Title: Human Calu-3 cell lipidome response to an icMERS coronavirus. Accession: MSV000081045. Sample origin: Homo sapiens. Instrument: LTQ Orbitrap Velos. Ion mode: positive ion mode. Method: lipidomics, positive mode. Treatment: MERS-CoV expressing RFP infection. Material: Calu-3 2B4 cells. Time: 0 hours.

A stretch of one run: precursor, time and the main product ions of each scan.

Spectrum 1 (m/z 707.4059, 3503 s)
183.982; 169
322.028; 387
333.350; 249
351.358; 999
564.693; 48
565.719; 66
566.663; 125
583.597; 82
587.571; 66
609.678; 86
688.570; 44
689.665; 131
690.453; 492

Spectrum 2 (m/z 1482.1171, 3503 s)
94.072; 51
99.028; 47
108.950; 53
113.049; 49
184.074; 999
185.076; 138
203.248; 53
314.909; 60
337.238; 52
460.453; 48
460.492; 47
588.984; 52
772.210; 56
807.487; 52
1004.795; 61
1050.814; 70
1144.226; 74
1382.354; 57
1430.368; 65

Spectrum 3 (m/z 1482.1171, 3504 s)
720.684; 459
721.613; 999
722.746; 291
723.826; 82
728.667; 45
732.754; 65
734.608; 211
735.662; 440
736.727; 123
737.847; 69
746.877; 221
747.802; 665
748.824; 812
749.713; 140
752.569; 59
753.785; 112
760.776; 195
761.753; 569
762.851; 230
763.630; 100
774.372; 43
775.712; 48
776.739; 205
848.826; 50
866.150; 56
904.776; 41
918.678; 120
945.873; 109
1335.862; 164
1423.131; 67
1424.268; 71

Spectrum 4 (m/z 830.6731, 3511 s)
183.953; 903
384.340; 148
444.403; 53
445.321; 96
446.365; 42
464.173; 69
470.381; 79
471.479; 40
631.652; 821
645.653; 566
647.639; 64
689.633; 271
690.373; 49
707.605; 72
708.623; 102
771.582; 999
772.744; 181
787.652; 52
796.790; 47
799.612; 57
812.741; 487
813.795; 71

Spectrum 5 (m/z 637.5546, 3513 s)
305.322; 67
307.296; 999
311.383; 42
619.625; 288

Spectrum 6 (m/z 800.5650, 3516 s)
120.966; 139
125.000; 56
164.008; 102
184.073; 999
307.300; 58
489.238; 47

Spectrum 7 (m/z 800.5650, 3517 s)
184.061; 194
414.361; 83
659.712; 140
677.702; 94
757.619; 999

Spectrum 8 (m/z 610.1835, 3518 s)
149.045; 136
221.085; 310
239.095; 93
266.999; 117
281.051; 201
285.010; 211
299.062; 138
355.070; 999
400.985; 144
415.037; 101
418.995; 46

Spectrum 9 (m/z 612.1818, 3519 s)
147.066; 67
149.045; 202
151.042; 41
221.085; 340
222.085; 97
223.081; 135
239.095; 107
241.092; 42
266.999; 108
268.000; 48
268.996; 82
281.051; 203
282.052; 64
283.049; 136
285.010; 188
286.010; 84
287.007; 141
299.062; 127
300.063; 60
301.059; 88
355.070; 671
356.071; 443
357.068; 999
400.985; 54
401.986; 65
402.983; 188
415.038; 44
416.037; 45
417.035; 116
420.994; 46

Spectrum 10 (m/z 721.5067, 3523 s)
184.006; 999
185.004; 156
580.682; 92
581.694; 119

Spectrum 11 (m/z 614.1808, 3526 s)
149.045; 296
149.063; 62
150.044; 73
151.041; 143
221.084; 249
222.085; 168
223.081; 370
224.081; 69
239.094; 66
240.095; 64
241.092; 105
267.000; 74
268.997; 145
269.997; 60
281.052; 109
282.051; 98
283.048; 217
285.010; 137
285.045; 65
286.011; 119
287.007; 318
288.008; 102
289.004; 87
299.060; 79
301.060; 174
355.069; 204
356.071; 246
357.067; 999
358.068; 446
359.066; 611
402.984; 168
403.983; 96
404.980; 183
417.034; 70
419.033; 95
422.992; 61

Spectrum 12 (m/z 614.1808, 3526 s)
283.104; 60
355.136; 188
356.174; 274
357.121; 999
358.134; 486
359.123; 697
373.204; 59
581.229; 124
597.244; 63

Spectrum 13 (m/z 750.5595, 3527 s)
184.021; 271
185.031; 112
186.011; 92
364.280; 136
387.328; 61
390.373; 75
392.328; 52
414.335; 92
609.639; 120
627.674; 44
663.531; 54
707.587; 999
732.671; 48

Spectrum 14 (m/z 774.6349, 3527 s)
184.005; 999
184.987; 187
185.987; 40
633.623; 66
731.585; 347

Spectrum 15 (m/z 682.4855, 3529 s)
150.050; 57
184.089; 64
243.264; 51
255.206; 128
280.248; 99
283.341; 131
293.342; 99
308.383; 53
351.350; 132
402.387; 76
407.319; 64
415.111; 78
426.491; 74
441.379; 139
536.650; 207
537.578; 597
544.631; 94
558.584; 87
560.036; 185
562.704; 307
563.658; 87
565.680; 58
570.523; 192
578.416; 69
584.661; 369
605.545; 157
622.744; 192
636.699; 245
646.597; 224
647.598; 184
652.295; 159
663.635; 101
664.741; 941
665.460; 999
667.126; 49
673.617; 131

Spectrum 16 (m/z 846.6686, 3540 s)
184.060; 49
661.587; 264
705.627; 999
786.503; 46
787.622; 251
788.714; 244

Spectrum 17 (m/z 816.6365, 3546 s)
184.025; 999
185.008; 276
185.991; 91
432.364; 66
631.632; 187
757.635; 143

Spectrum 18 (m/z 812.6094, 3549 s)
184.020; 45
628.661; 161
629.649; 46
751.938; 138
752.691; 999
753.568; 305

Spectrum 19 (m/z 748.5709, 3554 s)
184.012; 590
185.013; 123
605.646; 87
606.674; 139
607.649; 999

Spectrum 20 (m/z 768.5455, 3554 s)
120.966; 470
146.982; 195
164.008; 914
184.074; 261
265.253; 40
441.238; 85
563.541; 179
585.524; 83
605.551; 959
627.533; 999
645.543; 42
709.516; 343
725.510; 218

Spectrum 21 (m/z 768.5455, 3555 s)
627.612; 545
645.621; 56
708.630; 48
709.574; 783
725.543; 999

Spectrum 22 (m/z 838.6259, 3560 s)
184.009; 422
653.587; 468
654.633; 45
655.727; 158
778.574; 160
779.642; 999

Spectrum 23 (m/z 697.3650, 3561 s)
305.333; 188
323.343; 999
340.055; 259
678.851; 44
680.299; 760

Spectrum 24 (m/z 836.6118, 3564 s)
146.982; 984
184.073; 380
467.254; 62
631.566; 551
653.547; 999
777.541; 277
836.616; 104

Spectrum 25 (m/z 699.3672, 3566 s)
305.377; 139
307.343; 50
323.322; 714
324.343; 398
325.365; 527
339.929; 178
341.037; 60
342.029; 191
680.319; 93
681.331; 68
682.382; 999

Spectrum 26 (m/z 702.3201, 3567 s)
339.343; 248
364.312; 999
390.301; 60
392.413; 46
684.687; 141

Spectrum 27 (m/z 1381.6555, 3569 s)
573.593; 663
788.704; 496
796.771; 144
803.406; 120
807.759; 591
810.797; 661
814.830; 999
815.922; 140
816.727; 588
837.740; 111
869.763; 119
944.035; 250
978.031; 183
1017.054; 101
1097.364; 150
1153.890; 395
1221.224; 232
1293.980; 364
1318.468; 230
1322.107; 250
1372.540; 687

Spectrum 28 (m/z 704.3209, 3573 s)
142.976; 28
184.073; 343
272.220; 30
272.928; 35
360.438; 38
407.986; 33
513.861; 44
519.585; 43
670.999; 40
704.323; 999

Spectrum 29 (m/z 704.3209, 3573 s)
184.041; 767
185.114; 51
339.307; 140
340.302; 186
341.297; 74
364.314; 633
365.284; 912
366.306; 356
393.431; 57
563.606; 999
685.696; 252
686.679; 332

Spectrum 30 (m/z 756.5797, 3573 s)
146.982; 84
184.074; 104
363.290; 547
364.293; 999
365.296; 626
391.321; 79
392.322; 132
393.297; 165
394.299; 89
551.549; 51
573.478; 42
615.573; 50
697.517; 165
756.589; 60

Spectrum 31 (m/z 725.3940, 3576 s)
163.981; 46
361.314; 219
362.425; 203
364.319; 834
365.304; 433
386.287; 91
459.480; 69
578.750; 92
579.703; 86
583.742; 57
600.665; 547
601.652; 999
605.783; 91
627.651; 860
666.666; 371
681.622; 986
682.683; 572
706.747; 107
707.714; 357

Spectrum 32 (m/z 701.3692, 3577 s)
191.026; 55
236.239; 101
281.268; 50
306.342; 117
307.314; 55
323.283; 76
324.376; 266
325.405; 539
326.347; 167
341.949; 59
344.062; 45
364.358; 230
365.437; 87
376.446; 61
377.429; 92
391.351; 70
454.860; 41
538.637; 57
565.395; 64
603.601; 49
613.639; 52
640.398; 64
641.576; 158
643.886; 123
682.450; 171
683.881; 999
684.530; 703

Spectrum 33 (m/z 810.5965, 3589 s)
146.982; 999
184.073; 298
467.254; 58
605.551; 537
627.532; 871
751.524; 286
810.601; 111

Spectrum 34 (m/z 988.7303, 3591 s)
280.344; 148
309.277; 63
337.256; 65
445.513; 142
513.623; 136
563.805; 64
611.178; 82
613.714; 84
646.965; 94
664.862; 144
672.956; 61
674.658; 164
702.684; 103
738.615; 105
742.590; 72
762.777; 252
784.945; 137
788.827; 101
800.854; 97
808.884; 145
810.933; 295
826.127; 120
826.889; 696
850.441; 84
861.527; 287
862.399; 124
903.801; 183
906.735; 119
913.493; 67
915.037; 126
930.762; 151
940.836; 155
945.640; 69
953.973; 106
970.959; 999
971.940; 87

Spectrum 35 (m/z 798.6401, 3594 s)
184.017; 320
656.783; 70
657.707; 999
739.605; 98

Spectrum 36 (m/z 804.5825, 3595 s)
183.980; 89
387.306; 57
392.389; 132
413.354; 56
418.326; 182
446.376; 157
605.637; 999
619.602; 91
760.609; 123
761.619; 60
786.695; 83

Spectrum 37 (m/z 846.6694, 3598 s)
146.982; 54
184.073; 999
661.611; 104
663.558; 42
705.569; 122
787.560; 54

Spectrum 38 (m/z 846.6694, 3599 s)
661.749; 999
705.745; 158
787.630; 209
788.710; 85
803.708; 99

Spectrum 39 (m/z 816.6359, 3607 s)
184.000; 999
184.984; 272
186.034; 117
631.601; 368
757.623; 189
773.581; 75

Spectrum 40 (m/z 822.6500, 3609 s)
184.040; 256
681.710; 999
763.724; 143
